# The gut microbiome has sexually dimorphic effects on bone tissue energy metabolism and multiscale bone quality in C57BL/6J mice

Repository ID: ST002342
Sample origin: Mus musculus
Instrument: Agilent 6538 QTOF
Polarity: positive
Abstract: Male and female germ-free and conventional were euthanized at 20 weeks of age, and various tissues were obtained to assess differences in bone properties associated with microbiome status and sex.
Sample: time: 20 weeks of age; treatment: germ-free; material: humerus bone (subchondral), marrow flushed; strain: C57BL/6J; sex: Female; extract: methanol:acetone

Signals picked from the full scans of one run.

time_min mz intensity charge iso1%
5.41 196.860 4.1e3 - -
5.41 124.431 2.6e3 - -
5.41 124.578 1.6e3 - -
5.43 207.010 2.9e3 - -
5.43 103.127 2.4e3 - -
5.45 138.904 2.3e3 - -
5.47 217.103 2.8e3 - -
5.47 281.839 2.6e3 - -
5.50 130.048 2.7e3 - -
5.50 793.552 1.7e3 - -
5.52 126.961 2.7e3 - -
5.52 103.131 2.5e3 - -
5.54 197.979 2.6e3 - -
5.56 124.287 3.8e3 - -
5.56 226.173 2.0e3 - -
5.59 469.772 5.1e3 - -
5.59 483.790 4.3e3 - -
5.59 916.558 3.0e3 - -
5.59 937.489 2.3e3 - -
5.59 124.532 1.8e3 - -
5.61 528.302 5.2e3 - -
5.61 530.319 5.0e3 - -
5.61 385.267 4.3e3 - -
5.61 570.247 3.5e3 - -
5.61 482.253 3.3e3 - -
5.63 361.269 4.7e3 - -
5.68 258.812 4.1e3 - -
5.68 198.860 2.7e3 - -
5.70 124.512 2.1e3 - -
5.70 124.574 1.6e3 - -
5.72 198.125 2.9e3 - -
5.75 124.380 3.1e3 - -
5.75 217.103 2.5e3 - -
5.77 931.517 5.4e3 1 52
5.77 887.556 3.9e3 1 59
5.77 341.299 3.3e3 - -
5.77 462.272 2.0e3 - -
5.79 476.269 5.0e3 - -
5.79 124.303 4.1e3 - -
5.79 506.306 3.2e3 - -
5.79 122.903 2.5e3 - -
5.79 281.839 2.1e3 - -
5.81 502.253 6.2e3 - -
5.81 965.539 3.6e3 - -
5.84 493.105 6.2e3 - -
5.84 101.114 2.6e3 - -
5.84 124.532 2.1e3 - -
5.86 137.962 5.2e3 - -
5.86 124.268 4.6e3 - -
5.88 468.341 6.3e3 - -
5.88 130.155 3.5e3 - -
5.88 122.961 2.5e3 - -
5.88 124.493 2.4e3 - -
5.88 124.551 1.8e3 - -
5.90 878.557 5.2e3 - -
5.90 461.263 5.1e3 - -
5.93 473.140 5.3e3 - -
5.93 440.308 4.3e3 - -
5.93 124.295 4.3e3 - -
5.93 451.160 4.2e3 - -
5.95 107.965 5.8e3 - -
5.97 854.560 6.2e3 - -
6.00 872.543 5.1e3 - -
6.00 852.538 4.1e3 - -
6.02 848.542 6.0e3 - -
6.02 888.505 5.7e3 - -
6.04 111.940 5.9e3 - -
6.25 546.279 5.5e3 - -
6.27 535.811 6.0e3 - -
6.29 113.935 4.7e3 - -
6.29 123.154 2.5e3 - -
6.29 627.526 2.4e3 - -
6.31 134.093 4.5e3 - -
6.31 139.117 3.6e3 - -
6.34 875.556 5.6e3 - -
6.34 192.155 3.4e3 - -
6.36 839.592 4.4e3 - -
6.36 124.218 3.2e3 - -
6.36 124.373 2.1e3 - -
6.38 139.100 5.5e3 - -
6.38 909.534 3.0e3 - -
6.38 104.954 2.9e3 - -
6.40 217.103 5.0e3 - -
6.40 526.306 3.4e3 - -
6.40 142.945 3.0e3 - -
6.40 851.555 2.5e3 - -
6.43 437.190 5.4e3 - -
6.43 148.110 4.4e3 - -
6.43 162.123 3.2e3 - -
6.43 256.818 3.0e3 - -
6.47 122.903 4.7e3 - -
6.47 113.939 4.2e3 - -
6.47 126.089 3.3e3 - -
6.47 122.141 2.1e3 - -
6.50 557.825 5.8e3 - -
6.50 568.289 4.5e3 - -
6.54 399.847 5.9e3 - -
6.56 907.575 3.8e3 - -
6.59 851.629 6.0e3 - -
6.59 893.612 5.6e3 1 75
